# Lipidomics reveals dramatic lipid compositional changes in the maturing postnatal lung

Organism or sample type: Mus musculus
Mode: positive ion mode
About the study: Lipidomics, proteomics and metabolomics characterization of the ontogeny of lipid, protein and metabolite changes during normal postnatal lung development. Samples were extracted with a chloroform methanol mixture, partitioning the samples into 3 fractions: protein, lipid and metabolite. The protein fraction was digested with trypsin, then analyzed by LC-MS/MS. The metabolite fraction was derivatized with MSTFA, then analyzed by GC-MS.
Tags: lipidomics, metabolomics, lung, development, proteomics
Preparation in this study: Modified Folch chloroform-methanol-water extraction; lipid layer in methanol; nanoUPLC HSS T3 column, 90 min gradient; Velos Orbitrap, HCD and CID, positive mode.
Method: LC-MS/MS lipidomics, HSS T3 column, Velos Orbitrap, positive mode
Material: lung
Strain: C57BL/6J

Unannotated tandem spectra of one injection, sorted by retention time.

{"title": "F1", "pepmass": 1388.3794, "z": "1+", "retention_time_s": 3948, "ions": [[1339.384, 999], [1331.362, 396], [1338.388, 390], [564.206, 322], [1264.904, 285], [373.015, 246], [625.229, 186], [341.185, 185], [581.131, 141], [1351.979, 127], [339.935, 111], [414.957, 92], [432.105, 66], [715.271, 57]]}

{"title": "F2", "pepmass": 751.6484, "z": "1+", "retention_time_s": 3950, "ions": [[365.267, 999], [364.327, 870], [627.587, 748], [388.349, 536], [390.242, 393], [733.579, 387], [391.299, 314], [387.242, 304], [693.634, 202], [366.293, 152], [577.545, 151], [628.566, 148], [478.387, 137], [734.621, 136]]}

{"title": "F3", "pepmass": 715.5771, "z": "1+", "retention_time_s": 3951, "ions": [[715.568, 999], [599.483, 588], [459.328, 454], [433.303, 218], [577.526, 116], [437.343, 63], [600.483, 31], [411.313, 27], [460.350, 17], [434.255, 13], [431.400, 11], [571.570, 10], [461.409, 9], [578.662, 8]]}

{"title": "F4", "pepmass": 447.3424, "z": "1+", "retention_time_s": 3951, "ions": [[289.064, 999], [141.053, 742], [307.145, 340], [85.112, 227], [99.101, 160], [431.050, 120], [149.067, 53], [429.353, 25], [289.971, 22], [307.780, 18], [167.035, 17], [286.867, 10]]}

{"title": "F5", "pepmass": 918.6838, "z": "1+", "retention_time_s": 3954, "ions": [[855.855, 999], [637.538, 389], [859.726, 321], [608.558, 301], [900.781, 290], [601.582, 274], [883.796, 202], [858.678, 196], [639.568, 177], [733.577, 163], [599.551, 156], [575.570, 151], [636.507, 148], [735.769, 145]]}

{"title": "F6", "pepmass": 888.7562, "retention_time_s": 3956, "ions": [[589.465, 999], [591.462, 691], [871.718, 671], [615.469, 437], [575.482, 340], [601.486, 288], [617.491, 245], [853.699, 87], [573.482, 85], [870.872, 62], [595.468, 56], [590.448, 45], [614.631, 35], [577.565, 35]]}

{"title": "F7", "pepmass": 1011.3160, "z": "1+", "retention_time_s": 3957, "ions": [[237.077, 999], [238.078, 235], [239.073, 105], [223.062, 66], [184.071, 42], [968.983, 32], [327.915, 32], [651.385, 32], [367.400, 32], [654.020, 31], [283.349, 29], [102.910, 27], [352.247, 27], [152.108, 27]]}

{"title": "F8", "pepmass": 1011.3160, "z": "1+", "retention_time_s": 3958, "ions": [[237.017, 999], [238.050, 408], [239.033, 227], [311.128, 134], [371.155, 113], [312.113, 89], [313.114, 83], [461.211, 79], [370.426, 67], [355.084, 63], [429.197, 51], [341.049, 51], [295.132, 49], [520.995, 48]]}

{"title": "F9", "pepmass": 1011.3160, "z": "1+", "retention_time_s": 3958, "ions": [[237.047, 999], [238.024, 381], [311.114, 160], [355.058, 119], [371.046, 102], [446.211, 92], [266.930, 82], [460.088, 76], [430.092, 72], [341.044, 67], [428.997, 63], [756.354, 60], [682.149, 60], [608.278, 58]]}

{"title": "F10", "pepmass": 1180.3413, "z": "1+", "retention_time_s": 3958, "ions": [[1131.160, 999], [909.227, 29], [907.368, 13], [1132.599, 13], [1129.420, 10]]}

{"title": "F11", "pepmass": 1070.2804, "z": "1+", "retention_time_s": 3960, "ions": [[237.024, 999], [238.027, 322], [311.162, 187], [371.147, 166], [355.031, 153], [356.096, 150], [429.150, 118], [445.158, 116], [430.150, 109], [281.041, 99], [340.990, 99], [608.245, 92], [385.156, 89], [504.007, 86]]}

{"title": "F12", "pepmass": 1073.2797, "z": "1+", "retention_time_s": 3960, "ions": [[237.077, 999], [238.078, 375], [239.074, 180], [355.065, 60], [223.062, 54], [163.059, 48], [240.075, 46], [299.059, 34], [356.067, 33], [311.095, 32], [357.066, 28], [221.083, 26], [312.097, 26], [300.057, 24]]}

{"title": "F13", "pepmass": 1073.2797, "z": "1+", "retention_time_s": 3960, "ions": [[236.976, 999], [237.975, 612], [311.139, 337], [239.044, 287], [354.981, 207], [1040.242, 197], [356.074, 159], [357.082, 125], [504.259, 118], [446.184, 107], [266.815, 100], [431.068, 100], [312.018, 99], [460.096, 91]]}

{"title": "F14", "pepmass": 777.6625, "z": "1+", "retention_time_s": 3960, "ions": [[184.037, 999], [654.654, 956], [184.993, 176], [392.281, 128], [393.322, 106], [653.707, 98], [759.734, 49], [760.646, 44], [385.256, 40], [386.298, 32], [550.649, 27], [390.291, 26], [655.517, 24], [636.646, 21]]}

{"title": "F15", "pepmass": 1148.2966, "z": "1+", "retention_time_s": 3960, "ions": [[237.077, 999], [238.078, 380], [239.073, 293], [223.062, 91], [224.062, 36], [225.047, 34], [240.074, 34], [577.489, 27], [474.014, 27], [149.043, 25], [360.767, 24], [303.128, 24], [361.905, 24], [300.053, 24]]}

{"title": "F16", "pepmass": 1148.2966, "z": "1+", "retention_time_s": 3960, "ions": [[236.940, 999], [239.097, 427], [238.009, 400], [311.097, 354], [312.048, 267], [373.077, 247], [355.023, 235], [429.125, 197], [759.133, 179], [343.046, 173], [611.203, 170], [359.022, 169], [356.088, 167], [269.045, 162]]}

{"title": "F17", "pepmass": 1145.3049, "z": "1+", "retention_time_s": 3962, "ions": [[237.077, 999], [238.078, 230], [223.062, 101], [311.095, 60], [299.060, 34], [163.059, 25], [355.069, 23], [225.042, 23], [149.044, 20], [312.097, 19], [224.064, 19], [359.030, 18], [281.046, 16], [106.861, 13]]}

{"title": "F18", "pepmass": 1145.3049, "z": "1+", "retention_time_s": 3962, "ions": [[237.006, 999], [311.133, 399], [429.063, 295], [355.144, 277], [830.308, 252], [341.058, 247], [238.101, 234], [608.238, 198], [904.383, 178], [280.982, 178], [459.087, 170], [445.075, 157], [282.012, 151], [607.326, 143]]}

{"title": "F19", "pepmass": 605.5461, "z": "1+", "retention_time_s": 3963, "ions": [[605.541, 999], [265.204, 459], [267.197, 167], [341.277, 106], [321.216, 99], [247.188, 96], [531.495, 54], [266.209, 41], [587.588, 37], [149.151, 35], [135.088, 34], [151.143, 33], [165.073, 29], [163.144, 24]]}

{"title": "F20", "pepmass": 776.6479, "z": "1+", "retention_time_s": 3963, "ions": [[183.998, 999], [392.250, 191], [652.608, 110], [385.142, 69], [758.506, 63], [759.630, 37], [390.294, 35], [635.581, 29], [603.506, 22], [185.030, 19], [387.252, 17], [575.535, 14], [538.428, 13], [477.422, 11]]}

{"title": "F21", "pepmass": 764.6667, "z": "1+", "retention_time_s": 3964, "ions": [[184.072, 999], [185.075, 232], [186.076, 116], [640.595, 80], [466.394, 52], [467.396, 36], [575.496, 34], [492.409, 33], [95.085, 33], [465.387, 31], [124.999, 29], [464.372, 25], [493.410, 25], [109.101, 24]]}

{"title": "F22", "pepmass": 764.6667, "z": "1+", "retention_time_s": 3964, "ions": [[747.654, 999], [575.566, 602], [603.548, 583], [466.394, 446], [467.412, 399], [465.378, 398], [493.403, 356], [492.408, 319], [574.502, 306], [464.398, 265], [602.564, 215], [623.529, 184], [729.627, 135], [491.514, 115]]}

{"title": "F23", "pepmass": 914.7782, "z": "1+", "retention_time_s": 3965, "ions": [[617.498, 999], [897.668, 744], [615.508, 431], [601.528, 349], [599.517, 252], [879.748, 81], [619.530, 48], [855.577, 46], [603.593, 40], [618.250, 39], [616.659, 35], [898.451, 21], [602.548, 21], [613.486, 20]]}

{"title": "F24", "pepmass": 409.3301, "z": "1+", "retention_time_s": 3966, "ions": [[265.174, 999], [247.191, 200], [134.998, 85], [321.257, 84], [95.076, 82], [121.032, 67], [109.067, 58], [149.165, 54], [335.241, 41], [165.099, 40], [123.105, 40], [151.114, 35], [111.113, 34], [391.292, 34]]}

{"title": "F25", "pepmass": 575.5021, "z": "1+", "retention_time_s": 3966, "ions": [[319.186, 999], [263.165, 586], [239.159, 371], [313.246, 339], [265.270, 324], [501.554, 260], [245.156, 235], [237.147, 221], [557.442, 160], [149.035, 149], [163.074, 132], [135.043, 126], [339.249, 125], [519.526, 121]]}

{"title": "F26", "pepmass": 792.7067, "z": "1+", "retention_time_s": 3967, "ions": [[184.072, 999], [100.112, 639], [185.075, 159], [124.999, 68], [186.076, 68], [95.085, 21], [91.054, 14], [280.260, 12], [109.101, 12], [104.107, 11], [98.984, 11]]}

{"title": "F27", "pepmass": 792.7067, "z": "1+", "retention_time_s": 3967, "ions": [[651.532, 999], [184.013, 272], [774.631, 147], [607.588, 135], [536.485, 116], [668.684, 63], [184.956, 53], [762.516, 32], [606.538, 30], [733.653, 29], [605.654, 26], [775.648, 25], [185.985, 25], [612.671, 21]]}

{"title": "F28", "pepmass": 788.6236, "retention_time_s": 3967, "ions": [[184.045, 999], [647.670, 380], [771.684, 325], [491.457, 174], [545.477, 129], [770.697, 108], [599.514, 101], [184.953, 94], [547.541, 40], [517.455, 39], [753.700, 32], [573.573, 31], [603.605, 27], [393.315, 17]]}

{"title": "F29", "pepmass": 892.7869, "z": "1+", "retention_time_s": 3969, "ions": [[619.520, 999], [751.714, 920], [833.612, 819], [593.504, 676], [183.998, 620], [575.595, 577], [875.714, 480], [857.778, 432], [595.514, 414], [591.545, 396], [707.699, 388], [618.499, 371], [576.584, 345], [592.623, 318]]}

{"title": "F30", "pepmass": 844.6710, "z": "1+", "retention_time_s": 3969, "ions": [[183.961, 999], [659.607, 88], [184.995, 77], [826.717, 53], [703.638, 52], [587.527, 31], [588.510, 27], [785.639, 23], [589.513, 23], [186.042, 23], [599.484, 15], [702.877, 12], [590.542, 12], [564.459, 11]]}

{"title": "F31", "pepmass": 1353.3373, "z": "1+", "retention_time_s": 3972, "ions": [[355.040, 999], [445.107, 602], [371.071, 589], [430.211, 589], [355.986, 552], [503.104, 478], [446.108, 427], [429.019, 409], [519.277, 371], [341.028, 362], [343.033, 352], [720.709, 330], [430.966, 294], [357.052, 247]]}

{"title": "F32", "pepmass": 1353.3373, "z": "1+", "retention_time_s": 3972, "ions": [[355.059, 999], [429.098, 859], [371.141, 745], [325.016, 464], [356.076, 441], [429.998, 385], [281.319, 297], [446.275, 292], [340.937, 264], [282.098, 233], [993.830, 187], [577.130, 165], [1334.993, 159], [371.941, 158]]}

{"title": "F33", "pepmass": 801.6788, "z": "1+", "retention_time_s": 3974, "ions": [[183.998, 999], [783.659, 211], [600.488, 122], [784.619, 98], [599.556, 50], [504.487, 36], [660.716, 26], [521.610, 19], [184.987, 16], [741.781, 16], [742.653, 14], [503.489, 11], [766.573, 10], [505.464, 10]]}

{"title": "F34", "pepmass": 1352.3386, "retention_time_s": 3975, "ions": [[355.059, 999], [429.168, 954], [445.211, 923], [341.023, 829], [503.225, 547], [371.180, 503], [519.068, 357], [325.092, 223], [415.093, 216], [593.109, 193], [792.355, 172], [755.479, 171], [1107.565, 100], [561.643, 83]]}

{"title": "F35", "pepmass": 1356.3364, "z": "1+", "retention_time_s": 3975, "ions": [[372.403, 999], [356.017, 993], [445.088, 923], [325.014, 910], [371.114, 899], [341.094, 827], [431.098, 827], [430.142, 785], [357.102, 769], [432.014, 760], [326.068, 698], [281.037, 679], [782.594, 677], [447.148, 650]]}

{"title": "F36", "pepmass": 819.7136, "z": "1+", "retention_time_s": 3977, "ions": [[183.983, 999], [184.988, 252], [801.736, 140], [185.959, 78], [800.896, 20], [760.554, 13], [695.600, 10]]}

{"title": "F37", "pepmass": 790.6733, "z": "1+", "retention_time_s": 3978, "ions": [[773.694, 999], [601.558, 354], [493.464, 267], [492.464, 262], [184.040, 249], [600.569, 185], [491.459, 119], [772.947, 99], [605.579, 93], [755.675, 65], [599.521, 43], [649.683, 41], [494.447, 34], [495.504, 32]]}

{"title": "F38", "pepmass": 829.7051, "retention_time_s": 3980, "ions": [[184.029, 999], [811.703, 254], [688.678, 214], [812.649, 167], [687.922, 32], [793.838, 30], [573.467, 28], [770.763, 26], [575.476, 24], [184.994, 18], [565.629, 17], [660.720, 17], [602.571, 15], [549.506, 14]]}

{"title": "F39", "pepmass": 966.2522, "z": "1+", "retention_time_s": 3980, "ions": [[359.025, 999], [299.059, 892], [355.067, 739], [221.083, 608], [149.044, 575], [281.049, 553], [225.041, 459], [341.015, 405], [415.034, 369], [239.093, 333], [285.007, 318], [167.054, 211], [344.974, 204], [429.085, 194]]}

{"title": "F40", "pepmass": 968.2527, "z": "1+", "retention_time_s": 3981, "ions": [[281.001, 999], [429.086, 897], [431.076, 675], [505.122, 671], [503.096, 513], [504.149, 436], [430.074, 422], [355.056, 418], [282.050, 394], [283.037, 354], [341.082, 315], [357.013, 239], [356.151, 218], [342.070, 212]]}

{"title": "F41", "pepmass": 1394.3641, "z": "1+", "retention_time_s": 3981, "ions": [[1309.098, 999], [1377.906, 876], [1034.452, 760], [889.776, 618], [759.969, 594], [787.600, 535], [1028.471, 512], [929.527, 482], [1141.467, 335], [623.367, 303], [792.598, 252], [767.620, 162]]}

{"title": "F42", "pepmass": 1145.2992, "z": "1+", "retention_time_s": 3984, "ions": [[237.077, 999], [238.078, 341], [239.074, 202], [223.062, 72], [311.095, 36], [163.058, 27], [593.236, 22], [224.061, 21], [864.373, 19], [1071.747, 19], [505.244, 19], [586.286, 19], [355.068, 18], [628.804, 18]]}

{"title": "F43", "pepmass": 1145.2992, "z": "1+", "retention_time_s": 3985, "ions": [[237.050, 999], [238.071, 515], [371.130, 441], [355.066, 362], [281.082, 350], [431.121, 295], [830.209, 234], [356.092, 226], [313.142, 219], [239.139, 219], [312.125, 202], [832.334, 194], [608.316, 194], [311.114, 167]]}

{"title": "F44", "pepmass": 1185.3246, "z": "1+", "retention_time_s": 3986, "ions": [[905.541, 999], [727.349, 678], [1147.614, 526], [906.495, 473], [587.845, 417], [576.557, 410], [774.626, 376], [985.664, 264], [846.518, 210], [850.727, 195], [577.558, 193], [1038.774, 174], [1169.096, 173], [1157.183, 131]]}

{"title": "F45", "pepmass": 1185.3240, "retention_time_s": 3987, "ions": [[905.858, 999], [849.575, 657], [1147.168, 388], [1049.354, 230], [572.444, 162], [568.457, 159], [796.623, 151], [1054.690, 110], [335.211, 107], [1124.089, 103], [581.360, 98], [522.189, 87], [719.617, 87], [1155.657, 79]]}

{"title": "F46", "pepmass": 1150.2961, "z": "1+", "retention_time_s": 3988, "ions": [[237.077, 999], [239.074, 575], [238.078, 519], [223.063, 131], [240.076, 110], [241.070, 69], [224.063, 68], [149.044, 62], [225.054, 37], [200.884, 34], [1147.315, 33], [627.883, 32], [201.983, 32], [806.439, 32]]}

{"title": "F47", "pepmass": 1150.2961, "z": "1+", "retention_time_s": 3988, "ions": [[1150.303, 999], [237.068, 165], [239.123, 144], [238.074, 106], [313.132, 87], [523.357, 83], [447.140, 77], [357.051, 65], [1118.375, 65], [240.126, 56], [358.036, 54], [432.180, 50], [1091.643, 49], [627.605, 48]]}

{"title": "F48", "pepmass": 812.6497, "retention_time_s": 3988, "ions": [[467.379, 999], [795.611, 922], [575.539, 554], [183.995, 434], [539.402, 213], [547.475, 200], [627.519, 184], [753.577, 164], [794.668, 118], [197.011, 107], [392.325, 98], [567.433, 96], [595.542, 94], [623.582, 84]]}

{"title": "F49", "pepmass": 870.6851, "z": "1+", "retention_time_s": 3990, "ions": [[184.010, 999], [685.582, 136], [575.562, 66], [614.482, 61], [852.764, 61], [615.529, 54], [811.592, 49], [613.535, 47], [729.657, 44], [606.558, 44], [589.565, 43], [599.496, 38], [588.451, 35], [542.496, 35]]}

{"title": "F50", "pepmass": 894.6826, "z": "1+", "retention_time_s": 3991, "ions": [[184.021, 999], [894.694, 798], [753.684, 488], [639.594, 268], [617.366, 244], [615.509, 206], [577.640, 162], [709.655, 158], [877.775, 153], [835.576, 125], [613.574, 92], [876.699, 90], [638.690, 86], [575.594, 76]]}

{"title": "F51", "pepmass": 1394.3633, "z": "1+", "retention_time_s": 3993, "ions": [[1376.109, 999], [927.645, 596], [1350.963, 588], [811.317, 532], [754.602, 527], [799.718, 466], [1020.010, 457], [599.656, 417], [1377.122, 408], [1078.949, 374], [415.175, 359], [968.890, 352], [810.703, 341], [1304.971, 311]]}

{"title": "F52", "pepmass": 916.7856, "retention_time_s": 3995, "ions": [[617.490, 999], [601.497, 857], [619.515, 568], [899.710, 269], [857.627, 256], [603.501, 240], [615.511, 199], [881.669, 89], [871.628, 58], [733.677, 55], [570.535, 53], [573.465, 46], [571.507, 44], [643.613, 41]]}

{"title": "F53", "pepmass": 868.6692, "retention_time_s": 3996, "ions": [[184.014, 999], [727.664, 340], [809.530, 223], [683.575, 196], [612.496, 116], [613.592, 103], [851.655, 96], [549.499, 86], [551.489, 85], [611.493, 72], [589.547, 63], [825.569, 47], [850.770, 46], [685.359, 43]]}

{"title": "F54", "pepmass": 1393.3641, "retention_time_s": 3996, "ions": [[1375.278, 999], [762.707, 397], [1155.819, 388], [1376.311, 322], [1334.092, 270], [1340.702, 250], [782.232, 221], [1331.538, 220], [1328.487, 218], [810.494, 204], [742.492, 203], [631.949, 189], [1137.194, 162], [1263.165, 153]]}

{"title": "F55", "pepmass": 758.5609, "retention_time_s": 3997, "ions": [[184.006, 999], [392.282, 109], [364.222, 90], [503.056, 80], [740.698, 78], [699.495, 69], [281.003, 59], [617.593, 49], [420.412, 41], [429.083, 39], [395.408, 38], [367.405, 28], [698.523, 22], [390.236, 21]]}

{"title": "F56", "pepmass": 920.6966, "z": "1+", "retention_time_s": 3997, "ions": [[639.576, 999], [857.766, 820], [735.570, 688], [577.630, 669], [641.565, 606], [637.526, 604], [903.831, 542], [640.589, 530], [575.615, 507], [573.574, 506], [603.621, 461], [601.525, 417], [638.505, 414], [902.884, 380]]}

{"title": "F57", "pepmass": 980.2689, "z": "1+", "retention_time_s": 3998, "ions": [[299.059, 999], [359.025, 973], [355.067, 819], [221.082, 649], [149.044, 616], [281.049, 519], [225.041, 517], [239.093, 444], [341.015, 370], [415.034, 367], [285.007, 315], [167.054, 225], [344.974, 207], [429.085, 203]]}

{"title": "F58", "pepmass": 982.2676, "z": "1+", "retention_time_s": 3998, "ions": [[299.059, 999], [359.026, 820], [149.044, 796], [225.041, 681], [221.082, 648], [355.067, 634], [281.049, 494], [239.093, 447], [360.026, 365], [341.015, 358], [285.008, 343], [361.024, 298], [167.054, 290], [300.060, 262]]}

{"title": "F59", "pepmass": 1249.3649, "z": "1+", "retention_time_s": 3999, "ions": [[237.078, 999], [238.077, 206], [1233.354, 140], [311.097, 99], [1191.317, 89], [538.726, 79], [824.698, 74], [909.544, 70], [481.057, 68], [534.869, 66], [100.008, 65], [119.109, 64], [545.730, 64], [454.276, 58]]}

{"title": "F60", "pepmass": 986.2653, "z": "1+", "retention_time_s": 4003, "ions": [[301.057, 999], [361.024, 884], [149.044, 661], [299.058, 546], [227.036, 541], [362.023, 508], [151.040, 482], [225.043, 453], [357.063, 410], [300.057, 410], [360.027, 399], [281.050, 347], [223.078, 344], [359.043, 342]]}

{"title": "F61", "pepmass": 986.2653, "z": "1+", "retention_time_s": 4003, "ions": [[431.067, 999], [433.059, 935], [507.102, 922], [283.017, 834], [506.087, 776], [432.074, 708], [505.108, 705], [357.124, 601], [281.029, 567], [282.010, 554], [430.099, 544], [342.996, 480], [284.045, 470], [508.152, 387]]}

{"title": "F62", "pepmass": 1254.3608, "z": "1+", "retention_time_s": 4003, "ions": [[1205.135, 999], [1254.348, 374], [983.100, 29], [1205.958, 18], [906.131, 17], [981.348, 16], [610.187, 15], [982.287, 12], [980.551, 10]]}

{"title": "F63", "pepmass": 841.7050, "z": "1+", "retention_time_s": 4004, "ions": [[824.675, 999], [184.007, 455], [598.484, 250], [782.582, 217], [546.522, 210], [544.477, 158], [823.662, 151], [545.461, 128], [600.482, 108], [543.541, 106], [597.499, 101], [806.631, 93], [781.630, 51], [656.587, 46]]}

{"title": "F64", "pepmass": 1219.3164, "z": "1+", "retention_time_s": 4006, "ions": [[311.065, 999], [355.182, 860], [459.225, 688], [386.031, 649], [460.105, 646], [504.156, 614], [429.224, 596], [683.210, 548], [505.276, 526], [502.016, 520], [909.600, 470], [341.025, 467], [371.029, 455], [430.082, 417]]}

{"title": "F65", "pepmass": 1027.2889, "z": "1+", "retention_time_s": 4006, "ions": [[844.746, 999], [280.926, 933], [978.324, 857], [429.069, 834], [341.032, 814], [355.151, 677], [266.921, 552], [398.198, 518], [991.081, 471], [770.624, 447], [966.754, 402], [666.604, 399], [431.219, 387], [1009.722, 386]]}

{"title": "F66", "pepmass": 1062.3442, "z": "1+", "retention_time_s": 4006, "ions": [[1030.979, 999], [1044.913, 926], [1002.101, 869], [874.202, 741], [987.885, 741], [716.745, 636], [577.603, 621], [945.197, 618], [281.179, 580], [528.328, 578], [888.519, 542], [900.579, 534], [475.524, 512], [794.596, 468]]}

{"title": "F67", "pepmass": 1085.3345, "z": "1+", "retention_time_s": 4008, "ions": [[237.077, 999], [238.078, 222], [239.074, 149], [311.095, 58], [223.062, 58], [225.041, 40], [982.239, 26], [299.060, 24], [163.059, 20], [806.270, 19], [157.812, 19], [1001.263, 18], [970.786, 17], [310.379, 17]]}

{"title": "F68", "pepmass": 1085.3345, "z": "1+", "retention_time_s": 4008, "ions": [[236.996, 999], [238.080, 367], [239.065, 298], [311.072, 185], [281.006, 129], [609.175, 104], [429.161, 98], [506.457, 98], [355.020, 92], [356.060, 91], [370.954, 89], [459.078, 77], [311.977, 74], [387.160, 68]]}

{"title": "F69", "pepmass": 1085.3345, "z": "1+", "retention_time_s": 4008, "ions": [[237.027, 999], [238.073, 332], [311.153, 159], [355.102, 131], [429.031, 103], [682.340, 100], [281.103, 99], [608.116, 93], [266.969, 74], [341.050, 74], [503.249, 69], [371.140, 67], [372.047, 66], [756.302, 64]]}

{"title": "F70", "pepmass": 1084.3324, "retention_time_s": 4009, "ions": [[237.021, 999], [311.135, 252], [355.056, 178], [371.148, 122], [445.200, 111], [385.186, 93], [459.094, 92], [429.142, 90], [341.052, 85], [607.203, 81], [681.279, 79], [281.095, 76], [267.004, 59], [533.224, 52]]}

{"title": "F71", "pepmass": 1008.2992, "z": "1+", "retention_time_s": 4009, "ions": [[989.837, 999], [990.910, 714], [948.096, 538], [949.031, 532], [920.008, 349], [576.282, 300], [341.143, 271], [386.864, 269], [646.626, 261], [840.034, 254], [741.866, 238], [614.644, 237], [613.500, 231], [471.445, 222]]}

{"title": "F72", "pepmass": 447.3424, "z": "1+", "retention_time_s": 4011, "ions": [[289.025, 999], [141.037, 686], [307.133, 284], [85.111, 186], [99.060, 164], [148.982, 47], [431.178, 45], [429.365, 28], [430.524, 19], [83.068, 18]]}

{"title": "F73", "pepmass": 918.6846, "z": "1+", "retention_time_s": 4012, "ions": [[901.771, 999], [619.577, 966], [618.541, 870], [617.505, 602], [603.491, 500], [637.549, 482], [859.576, 470], [858.671, 449], [621.543, 414], [883.793, 316], [608.407, 311], [623.554, 289], [620.536, 264], [591.646, 260]]}

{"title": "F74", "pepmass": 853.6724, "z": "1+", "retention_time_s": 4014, "ions": [[794.516, 999], [712.597, 883], [836.677, 872], [810.639, 403], [184.026, 355], [598.544, 333], [597.576, 285], [835.723, 182], [520.611, 100], [821.644, 91], [573.544, 83], [837.443, 66], [818.743, 65], [577.549, 62]]}

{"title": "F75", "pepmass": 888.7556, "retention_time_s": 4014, "ions": [[871.650, 999], [615.525, 948], [853.731, 812], [577.520, 517], [575.513, 498], [589.489, 337], [601.529, 270], [591.534, 203], [543.459, 184], [623.617, 152], [597.480, 96], [573.497, 87], [830.612, 64], [813.776, 50]]}

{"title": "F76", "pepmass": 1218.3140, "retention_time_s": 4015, "ions": [[355.174, 999], [977.169, 766], [385.152, 748], [429.096, 729], [281.070, 717], [607.423, 635], [267.078, 625], [1200.161, 619], [1186.339, 585], [415.042, 462], [1169.301, 455], [820.529, 438], [311.101, 352], [371.074, 275]]}

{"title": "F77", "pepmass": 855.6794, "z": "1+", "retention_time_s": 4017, "ions": [[714.635, 999], [797.605, 896], [838.626, 827], [837.716, 665], [796.697, 620], [184.072, 304], [599.443, 274], [823.620, 248], [812.553, 145], [795.843, 140], [597.444, 105], [389.239, 94], [578.293, 87], [759.590, 85]]}

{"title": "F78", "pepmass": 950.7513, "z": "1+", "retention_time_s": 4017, "ions": [[932.823, 999], [890.704, 512], [918.619, 376], [919.806, 346], [892.879, 337], [933.991, 325], [906.873, 253], [650.558, 235], [616.875, 214], [597.539, 214], [651.707, 210], [552.329, 207], [852.620, 202], [367.341, 195]]}

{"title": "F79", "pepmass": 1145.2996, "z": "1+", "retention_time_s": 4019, "ions": [[237.077, 999], [238.078, 193], [239.074, 118], [355.068, 68], [223.062, 58], [311.095, 55], [299.058, 48], [149.044, 41], [221.083, 39], [225.041, 34], [359.023, 22], [281.047, 22], [163.060, 18], [764.311, 17]]}

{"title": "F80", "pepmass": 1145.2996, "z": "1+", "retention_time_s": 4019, "ions": [[237.064, 999], [310.983, 558], [429.185, 441], [371.143, 431], [1113.281, 347], [356.047, 256], [430.227, 222], [340.946, 210], [355.087, 209], [281.086, 205], [239.055, 171], [609.219, 156], [1114.451, 149], [447.243, 140]]}

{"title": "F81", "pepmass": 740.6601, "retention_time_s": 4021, "ions": [[467.399, 999], [466.394, 925], [579.521, 776], [441.380, 618], [440.380, 584], [551.491, 581], [197.079, 503], [578.519, 377], [550.485, 322], [468.410, 277], [469.412, 194], [495.424, 189], [109.101, 186], [465.385, 181]]}

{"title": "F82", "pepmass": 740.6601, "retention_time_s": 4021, "ions": [[467.397, 999], [579.515, 977], [466.418, 910], [551.511, 622], [440.386, 461], [578.547, 435], [441.358, 328], [723.610, 322], [550.500, 313], [465.368, 304], [468.418, 222], [469.414, 211], [495.423, 206], [439.391, 194]]}

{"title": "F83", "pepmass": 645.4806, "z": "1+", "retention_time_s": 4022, "ions": [[197.035, 999], [627.526, 355], [613.446, 252], [435.417, 152], [563.520, 145], [449.466, 92], [535.381, 81], [203.226, 78], [461.400, 73], [441.410, 66], [507.381, 64], [521.423, 60], [549.425, 58], [367.290, 55]]}

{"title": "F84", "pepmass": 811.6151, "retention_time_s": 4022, "ions": [[183.994, 999], [793.581, 700], [779.597, 472], [752.653, 344], [599.557, 176], [751.609, 163], [729.557, 128], [761.636, 114], [197.011, 102], [783.685, 102], [619.436, 99], [687.549, 98], [627.499, 91], [613.585, 80]]}

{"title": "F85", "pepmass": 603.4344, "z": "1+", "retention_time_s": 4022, "ions": [[196.982, 999], [265.157, 457], [585.385, 364], [571.371, 361], [529.496, 184], [321.351, 157], [247.199, 147], [419.385, 132], [339.225, 124], [407.313, 110], [507.350, 102], [135.027, 90], [547.359, 86], [393.385, 84]]}

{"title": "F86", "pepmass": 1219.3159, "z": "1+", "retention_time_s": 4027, "ions": [[1187.197, 999], [311.233, 754], [340.984, 672], [429.115, 552], [607.167, 528], [445.035, 517], [356.123, 513], [385.247, 483], [535.194, 439], [503.132, 360], [1202.268, 352], [459.210, 339], [608.343, 322], [281.033, 267]]}

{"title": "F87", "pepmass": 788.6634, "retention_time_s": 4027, "ions": [[184.019, 999], [575.509, 538], [771.647, 463], [515.394, 240], [603.531, 234], [467.400, 230], [523.466, 154], [491.400, 138], [549.460, 122], [770.682, 121], [577.503, 103], [185.007, 79], [487.370, 73], [392.268, 63]]}

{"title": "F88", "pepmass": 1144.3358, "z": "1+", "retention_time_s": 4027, "ions": [[236.976, 999], [311.013, 368], [429.018, 348], [354.994, 335], [1037.236, 298], [280.960, 239], [1125.155, 238], [371.073, 230], [681.167, 222], [607.120, 167], [503.147, 165], [385.108, 161], [340.954, 158], [459.075, 156]]}

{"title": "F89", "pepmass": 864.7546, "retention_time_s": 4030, "ions": [[591.479, 999], [577.511, 495], [565.465, 390], [847.583, 291], [519.432, 198], [805.565, 171], [563.446, 73], [623.592, 48], [593.366, 40], [521.430, 38], [829.797, 33], [549.509, 32], [619.564, 30], [864.755, 28]]}

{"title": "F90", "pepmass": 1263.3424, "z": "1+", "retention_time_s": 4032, "ions": [[1214.445, 999], [856.911, 459], [1245.370, 289], [1221.173, 233], [549.025, 224], [912.108, 221], [1215.298, 198], [671.145, 191], [1200.286, 174], [1186.503, 165], [918.362, 91], [933.922, 91], [627.702, 88], [1187.105, 63]]}

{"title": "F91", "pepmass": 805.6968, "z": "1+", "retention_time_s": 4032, "ions": [[578.491, 999], [788.635, 747], [183.968, 467], [664.651, 415], [577.435, 410], [787.685, 401], [532.433, 315], [746.462, 202], [531.507, 139], [681.619, 126], [184.925, 117], [549.504, 111], [506.459, 100], [604.501, 100]]}
